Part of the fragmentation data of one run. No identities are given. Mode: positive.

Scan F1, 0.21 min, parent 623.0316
623.030(100.00),559.016(5.68),558.016(25.67),540.006(78.63),478.987(6.07),477.989(27.83),475.997(13.17),455.996(8.29),415.975(4.66),413.987(5.11),393.962(16.69),309.951(5.22),267.943(4.09),168.003(4.66)

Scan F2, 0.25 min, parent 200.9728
146.943(5.83),146.116(5.38),144.947(7.21),142.968(4.49),136.931(4.17),126.935(6.92),124.957(14.39),117.921(6.12),115.924(5.78),106.945(9.84),102.090(100.00),85.063(22.17),84.080(22.77),81.069(5.81)

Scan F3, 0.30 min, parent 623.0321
623.031(100.00),558.015(29.82),541.003(7.44),540.006(89.64),477.985(33.51),475.992(21.56),457.981(7.26),455.991(13.46),415.969(12.83),413.972(9.00),393.968(15.95),353.955(7.26),351.960(6.64),333.956(6.78)

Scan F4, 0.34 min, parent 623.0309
623.033(98.99),558.019(23.48),541.008(11.78),540.006(100.00),477.990(36.93),475.991(18.67),455.988(23.84),413.976(12.18),393.967(19.07),353.952(5.41),351.964(7.77),332.938(6.25),331.951(6.41),269.936(5.85)

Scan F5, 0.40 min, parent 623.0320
623.031(100.00),558.015(38.74),540.006(89.45),478.991(7.32),477.988(32.75),475.993(11.99),457.982(6.77),455.987(14.83),415.973(9.31),413.973(13.74),393.972(30.83),353.960(8.81),351.958(8.66),331.956(9.56)

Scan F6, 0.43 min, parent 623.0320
623.033(100.00),559.027(9.73),558.018(31.09),541.013(10.52),540.004(82.16),477.990(35.47),475.989(14.26),457.983(7.01),455.989(11.63),415.973(9.60),413.970(13.42),393.966(20.03),331.953(8.07),290.921(6.64)

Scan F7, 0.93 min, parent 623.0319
623.035(100.00),558.014(27.21),541.015(5.59),540.006(78.92),477.989(27.50),475.992(16.40),455.985(15.38),415.971(7.85),413.976(13.37),393.972(19.85),353.951(7.64),351.954(8.34),331.952(8.22),269.937(6.08)

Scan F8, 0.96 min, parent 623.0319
623.032(100.00),558.020(33.39),541.005(7.75),540.006(93.11),477.986(31.44),475.986(20.18),455.983(21.25),415.969(17.75),413.979(14.96),393.975(22.43),352.953(8.14),331.955(6.78),289.942(10.77),269.936(11.16)

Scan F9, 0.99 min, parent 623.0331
623.032(100.00),558.014(14.17),541.005(13.38),540.007(79.22),477.990(24.83),475.989(18.27),455.988(10.62),415.972(15.60),413.974(7.95),393.970(18.65),373.969(8.95),351.954(6.57),331.953(7.02),269.937(8.82)

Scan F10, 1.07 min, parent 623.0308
623.034(85.93),558.017(29.70),541.007(10.29),540.007(100.00),477.990(35.01),475.995(17.12),455.982(15.16),415.966(10.52),413.982(11.06),393.966(15.44),351.956(8.24),331.955(15.84),290.936(6.06),289.946(8.65)

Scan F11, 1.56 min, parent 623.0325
623.032(100.00),559.016(8.36),558.017(26.44),540.006(82.04),477.989(36.79),475.993(12.29),455.987(20.43),415.969(8.13),413.975(16.35),393.970(10.89),351.964(6.78),333.945(6.82),331.951(9.81),289.947(7.90)

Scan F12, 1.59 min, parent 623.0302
623.029(100.00),558.012(24.06),541.018(7.60),540.004(75.70),477.987(30.28),475.990(15.32),457.977(7.32),455.984(8.62),415.968(8.17),413.973(7.96),393.971(12.27),331.951(7.60),309.954(4.51),168.000(4.51)

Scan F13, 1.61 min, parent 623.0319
623.034(100.00),559.009(6.43),558.014(27.49),541.009(12.48),540.004(81.87),477.990(38.78),475.997(15.14),455.986(16.01),415.975(16.55),413.972(9.91),393.972(15.77),331.955(10.53),289.941(8.59),287.947(6.64)

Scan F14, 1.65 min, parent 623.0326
623.032(100.00),558.014(19.94),541.006(10.28),540.005(73.03),477.986(22.56),475.990(13.27),455.987(13.73),415.971(8.86),413.983(13.00),393.968(14.16),351.961(8.82),331.954(10.20),290.930(7.75),289.939(6.60)

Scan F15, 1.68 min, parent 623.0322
623.034(100.00),558.013(13.04),541.009(12.84),540.006(78.50),477.988(26.90),475.994(14.70),455.982(14.70),416.959(5.36),415.976(8.53),413.970(12.68),393.970(16.43),353.960(5.64),290.929(5.72),125.990(4.71)

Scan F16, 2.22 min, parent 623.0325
623.031(100.00),558.014(32.24),541.014(9.60),540.006(99.81),477.987(35.99),475.993(27.69),455.990(13.17),415.985(6.71),413.978(8.32),393.969(24.83),331.951(9.92),297.136(12.14),289.943(12.45),274.931(8.32)

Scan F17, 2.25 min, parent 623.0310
623.032(100.00),558.019(23.21),541.014(10.57),540.006(72.58),477.988(23.27),475.989(9.56),457.981(6.62),455.985(15.95),415.970(19.21),413.968(10.90),393.970(15.08),353.954(7.68),331.948(8.41),297.133(13.15)

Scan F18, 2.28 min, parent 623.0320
623.034(100.00),558.015(21.30),540.997(7.08),540.006(75.91),477.989(26.53),475.990(14.36),455.986(12.56),415.970(11.45),413.976(6.94),393.969(17.08),351.960(9.02),331.952(15.71),297.134(14.11),247.929(7.18)

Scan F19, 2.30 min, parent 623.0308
623.031(100.00),558.015(23.95),541.009(6.97),540.005(88.72),477.990(32.35),475.990(12.94),456.992(7.24),455.990(17.71),413.976(12.05),393.963(12.99),351.959(6.65),331.952(8.67),297.130(9.04),269.935(6.29)

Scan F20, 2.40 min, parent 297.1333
297.134(23.14),237.109(4.32),207.081(11.87),206.078(100.00),178.082(6.84),163.061(3.48),162.026(4.54),136.050(4.90),134.096(3.61),123.076(4.34),107.045(5.02)

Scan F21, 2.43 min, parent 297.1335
297.135(23.35),295.118(5.09),237.115(5.33),207.082(12.50),206.078(100.00),178.082(6.95),162.026(3.40),160.070(3.78),136.047(4.90),134.095(6.10),125.059(4.28),123.115(5.36),123.078(4.71),108.054(6.21)

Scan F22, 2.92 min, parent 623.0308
623.031(100.00),558.017(26.55),541.012(8.23),540.004(76.10),477.987(32.28),475.996(9.92),455.992(15.13),415.967(6.49),413.976(11.70),393.970(13.72),391.979(6.77),331.950(11.33),323.142(6.22),289.942(6.22)

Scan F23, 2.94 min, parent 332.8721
299.090(11.35),241.083(9.02),216.123(33.54),202.105(13.39),149.059(11.84),145.048(8.80),143.092(9.52),135.082(8.41),133.063(8.25),123.115(10.46),123.077(10.29),121.063(100.00),105.067(9.19),81.069(9.02)

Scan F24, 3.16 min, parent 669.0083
366.984(8.51),364.986(16.81),348.995(9.67),348.002(8.09),346.999(48.85),346.005(14.33),345.001(100.00),337.161(6.16),329.159(6.32),323.142(7.56),305.011(7.06),276.995(7.27),195.079(5.99),169.976(9.58)

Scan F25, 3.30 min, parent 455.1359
323.148(8.56),291.052(8.44),273.042(82.18),267.119(10.28),256.036(20.10),255.032(100.00),253.139(10.22),253.103(9.13),238.024(9.59),237.019(56.45),227.035(11.15),219.009(21.89),209.077(13.21),209.027(10.86)

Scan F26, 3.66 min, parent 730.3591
435.234(5.80),434.234(29.57),416.223(6.12),413.179(3.39),364.193(5.16),346.177(4.94),298.139(18.41),297.134(100.00),255.123(3.96),209.076(5.13),183.063(3.74),181.082(4.20),169.086(3.85),123.042(6.79)

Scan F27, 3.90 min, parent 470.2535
337.199(3.87),336.197(13.48),318.186(13.24),223.094(3.76),209.079(6.81),201.129(8.82),183.112(5.29),179.067(3.78),173.131(4.10),157.099(6.88),123.081(7.60),121.045(5.32),120.043(100.00),97.065(3.80)

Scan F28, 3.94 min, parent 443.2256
425.161(22.01),407.148(10.74),381.133(26.03),353.138(23.02),297.074(9.41),272.063(12.77),271.060(59.33),259.058(51.27),217.048(51.71),209.079(81.05),192.074(11.89),191.069(100.00),123.079(10.69),123.038(9.72)

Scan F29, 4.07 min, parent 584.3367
584.338(79.83),567.332(27.76),566.324(48.80),527.291(23.17),526.297(69.19),508.284(19.43),497.289(17.03),496.282(41.75),491.275(18.01),490.274(42.82),438.245(21.22),421.235(44.95),420.232(100.00),348.194(21.50)

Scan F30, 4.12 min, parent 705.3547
705.353(8.72),584.323(4.90),583.324(37.82),582.322(70.41),542.317(5.73),541.313(35.28),540.311(100.00),539.295(3.36),470.265(5.18),255.124(4.45),181.081(3.91),123.040(4.95)

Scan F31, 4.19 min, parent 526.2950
526.296(100.00),457.258(7.08),456.254(21.67),311.138(8.18),267.118(6.20),237.109(17.27),236.107(87.89),235.140(3.96),223.090(4.24),209.077(5.98),137.056(4.56),136.073(6.52),123.040(4.00),111.078(3.72)

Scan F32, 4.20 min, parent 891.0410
751.471(21.51),653.414(12.28),652.401(17.18),531.252(11.85),512.326(19.80),511.323(100.00),497.311(10.43),427.277(12.28),426.271(45.07),412.248(13.49),385.189(13.70),369.247(28.96),284.195(23.43),181.081(10.58)

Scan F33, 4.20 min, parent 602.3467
586.317(12.77),526.294(12.15),472.246(13.21),456.248(14.49),313.159(20.32),312.160(100.00),256.131(9.28),239.123(9.37),238.120(59.08),236.106(13.39),197.075(13.88),183.061(8.75),137.056(8.58),105.032(12.90)

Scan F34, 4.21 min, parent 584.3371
527.293(33.33),526.294(100.00),456.256(14.54),295.148(10.28),283.116(9.16),269.132(9.64),238.120(32.54),237.111(19.97),236.105(26.83),223.091(8.62),209.077(20.50),193.081(10.33),181.081(17.04),169.084(9.32)

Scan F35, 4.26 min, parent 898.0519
766.486(5.54),765.487(14.20),666.417(12.72),652.346(5.21),581.363(12.94),512.323(29.96),511.324(100.00),483.327(6.85),427.274(15.61),426.271(51.37),370.252(5.47),369.248(24.79),369.192(9.70),284.194(14.98)

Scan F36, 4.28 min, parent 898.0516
765.485(29.17),667.422(12.94),666.418(17.61),581.368(18.38),512.329(33.59),511.326(100.00),497.306(29.25),427.275(13.33),426.271(68.16),412.252(19.45),383.204(13.23),369.249(31.86),355.233(12.71),284.196(18.96)

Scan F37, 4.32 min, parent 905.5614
766.487(8.45),765.488(25.22),666.406(13.11),581.362(14.44),561.199(9.89),512.328(18.55),511.323(100.00),427.274(26.49),426.270(48.95),383.207(16.11),369.246(19.84),369.183(7.56),284.199(7.50),237.108(8.67)

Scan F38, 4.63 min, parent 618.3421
618.346(33.01),540.002(100.00),512.284(86.47),477.989(37.67),475.986(28.83),473.256(32.69),472.249(74.41),455.983(28.34),393.972(33.67),270.148(95.80),240.097(43.63),223.092(35.25),197.079(45.24),181.083(31.08)

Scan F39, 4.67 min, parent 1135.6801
1135.681(5.81),1077.636(5.10),845.490(7.10),788.451(6.90),787.448(11.93),569.347(9.50),568.343(21.19),550.332(15.41),511.303(14.26),510.298(23.79),498.296(5.83),480.285(6.51),279.156(18.82),278.153(100.00)

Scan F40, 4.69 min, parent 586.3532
570.323(10.52),529.315(27.44),528.312(65.92),511.304(7.22),510.300(18.18),458.268(5.78),440.258(10.72),297.167(10.39),296.163(53.52),239.125(17.08),238.122(100.00),222.126(12.26),210.126(15.12),180.080(8.69)

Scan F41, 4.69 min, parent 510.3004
510.301(100.00),507.258(4.72),496.282(9.85),495.278(28.47),441.261(13.96),440.256(32.08),426.242(4.98),425.235(13.33),407.224(10.70),392.203(5.17),267.119(4.12),221.119(5.27),220.111(4.55),123.041(4.40)

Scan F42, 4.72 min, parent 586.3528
570.321(11.10),529.317(7.34),528.309(16.91),512.308(6.34),511.304(33.15),510.301(100.00),492.291(5.51),441.263(6.29),440.258(23.44),297.167(10.51),296.164(54.39),239.125(8.34),238.122(39.11),222.127(6.92)

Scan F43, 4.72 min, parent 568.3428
512.306(6.81),511.304(35.16),510.301(100.00),495.276(3.68),441.264(5.68),440.257(13.77)

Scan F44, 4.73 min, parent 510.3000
510.300(100.00),496.278(4.64),495.277(20.06),441.261(12.01),440.256(34.40),425.232(14.67),407.223(5.07),250.112(3.83),249.107(3.99),223.096(3.96),209.079(5.70),181.083(4.14),164.025(4.64),123.038(4.46)

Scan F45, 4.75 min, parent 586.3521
570.323(21.62),529.318(19.27),528.309(45.43),527.299(26.39),526.294(58.50),511.300(38.82),510.301(100.00),440.258(28.37),296.164(71.09),239.126(20.74),238.122(89.50),210.126(10.91),209.075(11.75),123.040(14.14)

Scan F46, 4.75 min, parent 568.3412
512.307(6.56),511.302(42.70),510.301(100.00),508.284(3.69),495.273(4.17),441.256(6.23),440.259(13.37),323.144(3.79),279.119(3.39),278.151(10.07),267.115(4.34),209.076(5.34),181.081(4.39),123.041(3.74)

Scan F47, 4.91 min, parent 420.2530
376.167(5.57),359.163(3.43),340.194(5.62),335.148(3.43),333.156(11.95),332.159(33.98),331.165(16.31),330.161(76.86),286.100(4.73),246.066(4.44),131.068(10.94),130.064(100.00)

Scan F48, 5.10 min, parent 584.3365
568.302(18.49),527.297(23.47),526.295(85.30),525.279(17.85),508.285(20.74),325.164(19.21),296.166(59.96),281.135(18.01),238.122(100.00),221.117(18.16),209.080(23.16),197.077(18.32),180.078(22.51),123.041(21.14)

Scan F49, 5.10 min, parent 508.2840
508.285(33.64),506.276(9.66),493.259(18.54),281.137(10.45),256.135(9.42),253.106(7.85),239.120(9.08),238.121(100.00),237.109(8.09),224.105(10.35),123.078(10.55),117.069(17.21),105.033(29.32),97.063(10.30)

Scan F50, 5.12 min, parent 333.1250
333.126(100.00),304.084(17.61),289.063(44.53),286.075(23.99),275.048(13.95),263.048(15.99),259.049(14.47),242.091(23.88),241.084(17.47),227.070(30.13),225.025(14.50),223.015(26.98),213.089(39.04),199.074(19.17)

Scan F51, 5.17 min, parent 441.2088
341.324(21.42),340.321(100.00),301.293(3.72),300.291(14.72),284.265(11.31),283.262(55.42),102.090(11.19),85.063(3.18)

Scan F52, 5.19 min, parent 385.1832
383.187(15.89),324.325(6.57),312.207(6.82),311.199(15.15),255.119(6.54),195.099(5.43),183.062(6.79),151.056(9.72),150.053(100.00),137.056(5.57),133.101(4.46),132.043(8.72),123.040(8.61),106.064(30.30)

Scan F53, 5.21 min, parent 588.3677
588.366(12.71),528.299(31.49),527.298(100.00),526.297(9.58),457.257(14.18),329.160(8.22),298.176(8.53),295.149(11.69),257.172(14.25),256.169(70.36),255.120(9.55),188.107(14.67),181.083(9.06),123.040(11.76)

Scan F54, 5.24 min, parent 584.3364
528.301(10.04),527.299(44.41),526.295(100.00),457.258(4.44),456.254(12.29),341.155(3.85),267.121(4.50),237.110(4.86),209.078(6.93),197.077(4.53),181.081(4.38),137.057(9.45),123.079(4.25),123.042(4.99)

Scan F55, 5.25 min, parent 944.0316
639.393(12.76),638.389(38.94),542.297(10.77),539.311(9.94),446.250(23.49),445.245(81.25),397.245(14.78),361.195(10.23),360.192(15.91),346.176(49.39),318.177(8.86),264.140(16.49),263.137(100.00),199.107(21.50)

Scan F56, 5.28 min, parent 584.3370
528.305(6.43),527.299(34.84),526.296(100.00),457.254(5.54),456.254(14.60),294.149(4.82),236.107(5.73)

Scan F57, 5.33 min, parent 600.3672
584.334(6.14),544.332(5.65),543.330(33.28),542.327(77.83),511.306(6.19),510.301(17.31),492.286(5.66),472.284(9.48),440.258(12.63),311.182(12.04),310.179(44.29),253.141(21.01),252.137(100.00),222.126(11.91)

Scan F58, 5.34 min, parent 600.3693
543.332(21.57),542.326(57.81),511.305(9.12),510.301(19.08),440.259(10.21),311.184(15.75),310.179(60.74),308.163(17.09),253.141(21.61),252.137(100.00),222.126(8.06),181.084(8.40),123.040(8.91),73.064(6.71)

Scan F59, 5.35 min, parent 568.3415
512.312(12.88),511.304(40.60),510.300(100.00),495.277(12.78),440.259(15.66),282.184(75.39),280.168(15.61),279.157(14.07),278.154(13.65),264.174(11.00),237.107(10.19),236.139(13.94),209.077(12.54),123.041(14.56)

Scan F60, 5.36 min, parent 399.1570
267.120(10.51),265.056(10.69),209.079(13.42),206.115(7.67),187.017(7.37),179.068(10.63),151.059(7.43),150.053(100.00),132.043(8.71),123.078(8.19),123.041(9.52),121.102(14.34),107.083(10.16),106.063(26.83)

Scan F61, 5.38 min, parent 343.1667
209.079(6.37),169.085(4.47),151.147(4.51),151.059(7.69),150.054(100.00),137.092(5.25),132.042(17.18),123.078(5.91),119.082(5.01),109.098(7.54),107.066(7.11),106.064(34.30),105.033(4.58),95.047(4.24)

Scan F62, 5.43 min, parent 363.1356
305.112(23.02),304.117(13.23),303.115(52.00),261.057(13.64),259.051(27.61),249.048(10.41),247.053(38.65),211.112(12.06),207.021(21.85),183.000(29.88),181.004(100.00),155.087(10.45),123.079(13.05),109.100(24.60)

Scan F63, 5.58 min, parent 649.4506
649.451(100.00),393.195(6.90),361.274(10.51),351.182(13.13),295.148(11.08),255.115(9.22),237.111(7.42),223.092(9.89),193.088(6.54),181.083(10.20),165.088(7.62),137.056(8.09),123.079(7.62),123.041(21.95)

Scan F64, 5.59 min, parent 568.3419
550.333(3.70),511.299(3.25),510.299(6.04),369.354(7.48),368.353(25.17),311.291(7.97),280.168(8.75),279.156(19.35),278.153(100.00),235.134(4.01),207.101(6.59),123.116(4.99),102.090(3.19)

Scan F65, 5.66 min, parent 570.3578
554.327(10.48),513.319(7.11),512.316(21.01),511.303(6.05),510.301(16.69),482.307(4.49),442.276(8.46),368.350(7.34),282.182(5.43),281.172(24.13),280.169(100.00),278.153(8.82),223.131(7.06),222.126(46.80)

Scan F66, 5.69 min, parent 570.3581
554.326(3.66),514.322(6.08),513.320(30.42),512.316(82.91),494.306(4.18),443.277(5.01),442.274(14.55),424.264(4.14),281.172(13.99),280.169(70.56),224.141(3.39),223.130(17.02),222.127(100.00)

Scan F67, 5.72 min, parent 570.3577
554.324(5.05),513.321(21.90),512.316(61.47),510.300(4.75),494.308(4.35),482.302(3.61),442.274(14.18),282.182(6.85),281.172(20.15),280.169(84.86),278.153(3.87),223.131(16.99),222.127(100.00),123.041(4.16)

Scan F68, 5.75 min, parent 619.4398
619.440(100.00),617.408(2.25),558.023(3.78),540.004(7.47),477.987(4.18),415.974(2.52),393.968(2.38),329.156(3.11),307.149(2.31),223.091(2.55),209.077(3.43),137.056(3.33),123.040(4.11),95.084(2.12)

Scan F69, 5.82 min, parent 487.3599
487.359(100.00),223.093(4.83),198.125(6.51),197.078(4.70),181.085(2.47),153.126(2.92),138.061(3.33),137.094(2.62),137.057(2.68),123.081(2.43),123.040(3.65),121.102(3.07),109.062(4.49),97.064(3.69)

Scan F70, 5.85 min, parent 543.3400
543.341(100.00),487.278(7.90),408.242(6.43),407.238(29.30),322.186(7.88),295.148(4.71),253.104(4.96),209.078(9.11),195.098(7.34),181.084(5.45),179.066(4.52),137.056(4.61),123.039(11.68),97.065(4.64)

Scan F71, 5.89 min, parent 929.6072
543.340(11.26),478.303(6.94),477.301(28.52),477.233(6.97),476.297(100.00),475.283(21.01),474.282(60.94),473.235(4.73),253.106(5.30),237.112(4.92),197.078(7.86),193.084(5.49),123.078(5.99),123.040(9.27)

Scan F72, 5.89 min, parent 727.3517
727.351(100.00),667.333(10.60),476.293(13.31),474.287(12.99),351.177(9.97),255.124(10.15),253.139(9.25),253.102(10.83),237.108(11.91),195.099(11.00),181.080(16.92),137.056(14.84),123.039(17.14),97.065(9.47)

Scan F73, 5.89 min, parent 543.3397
543.337(26.76),408.244(27.42),407.239(100.00),351.181(6.46),295.153(7.87),267.116(6.42),223.093(8.01),209.077(11.97),195.098(9.54),181.083(13.56),179.105(6.35),137.054(8.27),123.080(6.74),123.040(21.22)

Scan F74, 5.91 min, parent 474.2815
474.283(100.00),420.232(5.42),419.225(2.93),418.220(10.43),271.116(3.57),250.104(4.03),197.078(4.90),195.098(2.93),181.087(4.70),137.055(3.29),123.079(5.16),123.041(4.14),97.064(4.43),95.083(2.76)

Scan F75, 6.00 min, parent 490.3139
490.315(100.00),488.413(1.77),488.364(4.69),488.298(29.25),487.367(8.44),435.254(2.63),434.252(7.81),432.238(2.92),431.353(1.43),289.107(1.49),181.080(1.62),169.099(3.18),123.079(2.18),123.040(2.72)

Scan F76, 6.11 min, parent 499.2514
497.275(10.80),251.125(12.65),237.110(17.04),195.097(8.35),181.082(15.67),177.088(15.64),169.047(28.78),139.039(8.48),127.037(71.39),123.041(21.13),109.027(100.00),99.079(9.44),97.028(11.86),81.033(14.72)

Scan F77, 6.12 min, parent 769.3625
769.364(100.00),711.348(4.25),710.344(15.54),709.341(42.41),649.322(2.98),537.196(2.20),295.155(2.03),267.123(2.27),237.110(1.65),231.084(2.50),137.056(1.71),127.038(2.17),123.041(5.26),109.028(4.41)

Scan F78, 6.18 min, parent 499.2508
497.252(27.39),295.154(27.54),267.117(42.97),255.118(35.55),237.107(65.19),235.129(34.50),209.078(39.79),197.078(45.53),195.097(31.32),193.083(26.46),181.083(69.73),179.102(44.78),163.074(27.83),123.040(100.00)

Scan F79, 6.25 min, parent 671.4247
671.424(100.00),669.410(2.02),616.361(1.77),615.360(3.65),408.243(10.06),407.240(38.65),361.216(10.11),360.214(39.38),237.109(1.45),209.076(1.35),195.096(1.29),151.071(1.72),137.055(1.40),123.040(2.91)

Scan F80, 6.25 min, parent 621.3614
621.360(100.00),619.444(3.51),619.362(1.90),618.360(3.31),565.299(4.26),558.020(1.87),540.007(2.84),522.315(2.20),521.309(7.01),519.295(2.60),329.155(1.54),209.076(1.74),193.083(1.72),123.041(2.86)

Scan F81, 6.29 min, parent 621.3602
621.361(100.00),619.442(3.14),565.296(3.36),558.022(1.81),540.007(4.49),522.311(1.70),521.307(8.21),520.296(1.45),519.290(3.73),477.997(1.53),455.983(1.97),267.121(1.44),209.075(1.36),123.040(2.45)

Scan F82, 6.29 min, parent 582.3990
322.128(56.15),304.117(42.48),294.132(28.47),276.122(82.81),260.128(13.64),258.111(16.60),248.127(23.45),233.135(16.46),232.132(100.00),231.118(13.94),230.116(83.40),204.136(27.81),202.121(16.86),169.048(21.53)

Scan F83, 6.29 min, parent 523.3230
523.323(100.00),521.308(47.39),467.262(4.69),465.245(6.98),293.136(1.46),251.090(1.58),221.114(2.19),123.079(2.78)

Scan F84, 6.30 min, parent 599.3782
548.318(99.61),546.301(49.24),390.227(18.75),378.190(33.62),331.154(23.85),323.129(31.47),322.127(91.65),304.117(56.20),294.132(38.82),276.121(95.51),248.127(21.29),232.132(100.00),230.116(55.47),169.048(25.37)

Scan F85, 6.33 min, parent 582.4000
376.176(9.30),332.185(8.03),322.127(11.38),320.114(8.44),302.103(16.92),277.129(9.52),276.123(44.65),274.104(12.07),246.109(7.76),232.131(13.75),231.120(14.20),230.116(100.00),181.082(8.72),179.031(13.45)

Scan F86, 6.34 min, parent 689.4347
689.436(100.00),686.439(3.16),633.373(6.79),381.177(3.07),353.177(5.68),329.157(3.25),324.120(2.95),307.095(2.98),255.120(4.08),251.109(3.19),197.076(2.80),181.081(3.04),137.054(3.43),123.040(4.15)

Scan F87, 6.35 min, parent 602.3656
602.365(100.00),546.309(9.84),353.172(18.95),341.157(11.57),329.155(21.17),307.096(11.69),279.098(11.00),255.122(10.31),251.105(14.93),237.088(8.65),197.076(11.98),193.080(8.84),123.079(12.20),123.041(23.93)

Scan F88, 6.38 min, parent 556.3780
267.193(12.59),266.189(67.97),199.130(15.54),198.126(100.00),123.040(3.50)

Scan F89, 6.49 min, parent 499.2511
497.274(37.62),369.188(30.59),295.150(58.01),267.117(28.03),253.138(31.49),237.108(52.20),223.091(29.05),197.075(31.30),195.100(34.77),183.061(36.18),181.083(61.08),179.067(28.86),137.056(41.19),123.040(100.00)

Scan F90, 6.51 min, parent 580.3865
580.385(100.00),524.323(8.29),479.322(6.50),478.318(23.77),405.246(6.03),404.244(28.37),376.247(6.20),362.232(12.55),348.181(11.38),331.172(4.28),330.170(14.31),302.175(23.71),228.102(5.40),202.121(5.70)

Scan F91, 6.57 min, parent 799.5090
799.509(100.00),797.491(3.38),743.447(3.70),664.410(4.52),663.406(11.24),503.276(2.23),407.237(4.42),279.156(11.40),237.109(2.82),209.077(2.34),184.072(12.32),181.084(3.22),137.056(2.77),123.039(3.94)

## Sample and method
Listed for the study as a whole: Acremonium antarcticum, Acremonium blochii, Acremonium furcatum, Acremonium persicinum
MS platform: impact HD
Preparation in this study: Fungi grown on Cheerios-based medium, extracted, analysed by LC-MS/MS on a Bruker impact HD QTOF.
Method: LC-MS/MS, Bruker impact HD
Medium: Cheerios-based medium
Study: Metabolomic fungi samples grown on a Cheerios-based medium
Tags: Metabolomic, fungi, Microbes, Cheerios
